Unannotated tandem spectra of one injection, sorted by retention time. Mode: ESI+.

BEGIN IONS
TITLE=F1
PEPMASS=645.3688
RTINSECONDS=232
89.0591 23
90.0605 22
218.0774 19
221.1374 29
251.0857 26
265.8716 19
338.8567 24
346.1367 21
433.9283 20
480.7174 20
534.5016 20
538.2816 19
582.0848 18
645.3612 100
END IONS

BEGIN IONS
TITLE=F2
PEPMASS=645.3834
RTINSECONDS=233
89.0556 87
102.0681 100
133.0855 84
144.0807 67
182.0603 56
227.0185 55
243.1539 76
277.0862 58
289.1546 64
336.9749 71
350.2135 73
503.2301 65
608.4891 73
643.6929 60
END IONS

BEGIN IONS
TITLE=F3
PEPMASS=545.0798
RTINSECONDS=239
80.0588 12
89.0578 74
102.0676 26
118.0965 10
124.0848 17
133.0877 100
134.0868 15
146.0906 16
153.0221 10
155.1019 14
177.1110 62
221.1366 11
320.1637 13
538.0123 11
END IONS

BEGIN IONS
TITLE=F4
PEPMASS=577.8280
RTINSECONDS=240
87.0455 15
89.0583 53
102.0613 29
124.0799 48
133.0846 100
144.0746 17
155.0993 25
166.0926 23
177.1117 39
214.1204 17
221.1384 17
236.1255 26
576.3246 17
577.8215 49
END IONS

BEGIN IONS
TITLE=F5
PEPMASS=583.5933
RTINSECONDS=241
80.0536 44
89.0588 47
102.0645 32
133.0854 100
144.0801 32
146.0893 23
166.0889 21
168.1073 18
177.1111 55
188.1031 28
199.1248 20
232.1313 14
265.1608 17
411.2272 15
END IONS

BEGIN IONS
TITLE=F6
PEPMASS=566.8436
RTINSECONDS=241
80.0553 20
89.0583 71
102.0665 30
124.0776 25
131.0668 18
133.0858 48
146.0949 25
155.1003 22
168.1056 15
177.1139 100
221.1371 13
309.1776 13
411.2239 16
565.2647 13
END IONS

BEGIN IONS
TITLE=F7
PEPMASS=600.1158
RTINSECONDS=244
80.0535 20
89.0580 45
102.0625 10
124.0826 25
133.0843 100
137.0674 11
155.0985 43
164.1057 10
168.0750 10
177.1122 87
190.1184 11
199.1296 35
243.1440 21
577.9630 11
END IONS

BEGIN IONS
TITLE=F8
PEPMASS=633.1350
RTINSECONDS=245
80.0530 19
89.0588 82
102.0680 28
124.0804 53
133.0847 100
134.0908 13
144.0789 13
146.0942 36
155.0983 23
177.1118 78
199.1248 16
212.1354 21
221.1405 34
243.1538 19
END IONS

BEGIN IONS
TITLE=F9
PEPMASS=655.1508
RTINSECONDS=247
87.0427 18
89.0594 100
111.0733 21
117.0886 15
124.0837 19
131.0736 27
133.0873 70
134.0883 16
168.1036 14
177.1139 78
190.1211 12
199.1301 33
221.1408 35
265.1649 24
END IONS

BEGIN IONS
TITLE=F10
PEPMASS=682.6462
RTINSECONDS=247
80.0541 24
87.0470 21
89.0607 39
124.0805 34
133.0850 100
134.0882 21
144.0759 17
177.1115 49
191.7690 17
199.0935 18
199.1278 32
210.1167 21
232.1302 25
324.1888 17
END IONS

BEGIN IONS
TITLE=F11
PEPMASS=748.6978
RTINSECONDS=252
80.0560 25
87.0432 35
89.0587 96
102.0668 30
117.0905 23
124.0808 19
133.0848 100
144.0789 29
146.0941 18
155.0986 14
177.1135 74
199.1280 24
221.1414 22
243.1514 17
END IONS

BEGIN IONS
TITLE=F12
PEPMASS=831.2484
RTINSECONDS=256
87.0428 14
89.0589 85
102.0690 18
117.0894 14
124.0798 10
133.0853 100
146.0934 23
155.0997 26
175.0977 10
177.1115 67
199.1258 25
221.1401 36
243.1510 26
265.1658 38
END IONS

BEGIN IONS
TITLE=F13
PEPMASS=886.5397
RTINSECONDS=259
89.0589 66
102.0673 20
117.0902 12
124.0803 45
131.0702 14
133.0854 100
146.0935 23
177.1133 59
199.1268 18
219.1273 12
221.1387 34
243.1540 20
265.1630 35
309.1911 12
END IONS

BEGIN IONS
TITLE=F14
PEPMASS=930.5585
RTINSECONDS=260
87.0429 26
89.0585 100
102.0678 17
117.0891 31
133.0862 70
155.0997 28
157.0896 13
177.1108 84
190.1171 14
199.1234 15
221.1366 52
243.1538 19
265.1661 27
309.1897 18
END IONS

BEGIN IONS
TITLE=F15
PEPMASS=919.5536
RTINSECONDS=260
87.0450 38
89.0569 66
102.0671 18
117.0918 15
133.0860 100
155.1006 22
166.0876 17
177.1112 48
221.1400 75
243.1520 37
309.1913 15
409.2128 15
441.2891 15
918.0380 20
END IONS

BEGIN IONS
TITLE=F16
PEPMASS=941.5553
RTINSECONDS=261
80.0521 17
87.0458 18
89.0585 89
102.0669 15
133.0848 100
146.0927 28
155.0981 23
177.1093 57
212.1213 15
221.1380 54
243.1485 31
265.1635 17
939.7836 16
941.5424 48
END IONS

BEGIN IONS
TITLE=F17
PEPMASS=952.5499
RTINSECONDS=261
87.0418 17
89.0568 42
124.0796 21
131.0708 27
133.0847 100
134.0869 18
168.1094 17
177.1066 19
221.1372 27
265.1609 25
309.1862 24
317.1849 16
950.0488 24
952.5410 48
END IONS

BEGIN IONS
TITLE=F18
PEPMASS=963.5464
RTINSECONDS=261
87.0421 40
89.0586 26
124.0785 30
133.0846 100
155.0990 20
168.1073 24
177.1114 77
199.1262 21
221.1402 41
265.1647 25
287.1820 20
441.2607 18
961.3199 41
963.5522 40
END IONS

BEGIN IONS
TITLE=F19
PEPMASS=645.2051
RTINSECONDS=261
80.0530 18
87.0422 20
89.0578 80
102.0662 34
124.0787 40
133.0841 100
144.0752 12
146.0916 34
155.0967 26
166.0882 15
168.1044 22
177.1100 80
199.1231 21
221.1356 30
END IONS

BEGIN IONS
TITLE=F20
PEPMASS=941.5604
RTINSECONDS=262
89.0589 48
117.0893 26
124.0799 29
133.0850 100
155.0972 23
159.0984 18
161.1125 16
177.1090 37
199.1261 20
221.1398 18
263.1429 21
309.1856 22
334.9235 17
362.2171 16
END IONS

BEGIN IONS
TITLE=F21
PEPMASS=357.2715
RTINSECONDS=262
81.0648 8
109.0677 11
131.0863 11
136.1181 9
149.1305 8
183.0257 8
187.1466 9
189.1629 14
201.1608 9
207.1280 10
250.8986 9
306.9627 11
355.2819 10
357.2740 100
END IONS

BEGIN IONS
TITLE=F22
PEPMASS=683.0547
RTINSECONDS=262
80.0525 31
89.0586 83
124.0790 32
133.0839 100
144.0740 33
166.0890 38
177.1102 80
188.0993 49
210.1115 32
221.1343 37
232.1278 28
679.3765 44
679.5488 36
679.7125 44
END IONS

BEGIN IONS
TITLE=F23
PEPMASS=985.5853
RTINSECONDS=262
80.0514 18
87.0460 14
89.0578 100
117.0869 17
124.0801 29
131.0678 21
133.0837 97
177.1081 17
243.1210 14
608.7087 16
982.5649 15
983.3243 16
983.6248 15
984.0686 19
END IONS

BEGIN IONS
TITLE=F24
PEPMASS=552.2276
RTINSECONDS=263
80.0525 20
87.0444 13
89.0578 69
102.0666 33
124.0795 43
133.0849 100
146.0935 35
155.0977 22
168.1075 28
177.1116 49
221.1380 25
413.2305 12
511.2007 11
529.2087 20
END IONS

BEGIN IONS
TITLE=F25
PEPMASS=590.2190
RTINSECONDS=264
80.0537 28
87.0425 12
89.0589 85
102.0673 47
117.0884 8
124.0807 49
133.0857 100
146.0948 25
155.1003 19
168.1046 14
177.1125 56
188.1019 9
199.1251 10
221.1403 14
END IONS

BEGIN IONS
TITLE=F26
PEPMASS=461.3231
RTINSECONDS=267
134.0856 10
174.0760 9
215.9252 12
218.1059 12
270.0254 11
317.9613 13
331.7627 9
356.1245 10
399.0526 11
418.9919 9
426.0811 9
437.2177 10
441.2411 10
461.3236 100
END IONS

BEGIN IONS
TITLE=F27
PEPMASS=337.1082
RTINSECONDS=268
121.9799 7
140.0624 7
161.0505 6
182.0787 6
192.9658 8
224.1255 7
225.0970 6
231.0910 8
247.0774 7
289.0151 5
297.1622 12
328.6686 6
331.2047 7
337.1069 100
END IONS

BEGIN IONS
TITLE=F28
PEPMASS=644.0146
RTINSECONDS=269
80.0537 10
89.0575 18
102.0678 14
117.0870 6
124.0791 14
133.0868 30
146.0912 6
155.0982 10
166.0917 7
177.1162 15
210.1110 6
221.1352 9
640.9980 15
644.0090 100
END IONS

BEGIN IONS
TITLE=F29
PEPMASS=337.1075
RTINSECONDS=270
110.0717 7
138.9840 5
180.9358 5
183.0600 6
184.0289 6
234.1335 6
245.9135 6
271.1290 5
279.1512 7
297.1475 10
303.1201 6
312.9052 6
327.6517 7
337.1041 100
END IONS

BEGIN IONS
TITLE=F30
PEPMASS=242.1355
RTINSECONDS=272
105.0684 14
107.0846 15
173.1307 11
177.0880 9
183.0892 16
196.0564 9
199.1031 10
206.1085 9
210.1257 11
215.1165 25
219.0049 10
224.1280 56
233.1285 100
242.1368 59
END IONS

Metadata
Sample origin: Homo sapiens
MS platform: impact
Study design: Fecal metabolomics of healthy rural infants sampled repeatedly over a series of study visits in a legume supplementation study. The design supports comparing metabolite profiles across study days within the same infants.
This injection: extract: ethanol-water (9:1); material: feces; time: day 2; method: C18 reverse phase, ESI positive, Maxis Impact HD; clinical group: healthy
Project: Malawi Legume Study
Tags: Stool, metabolomics
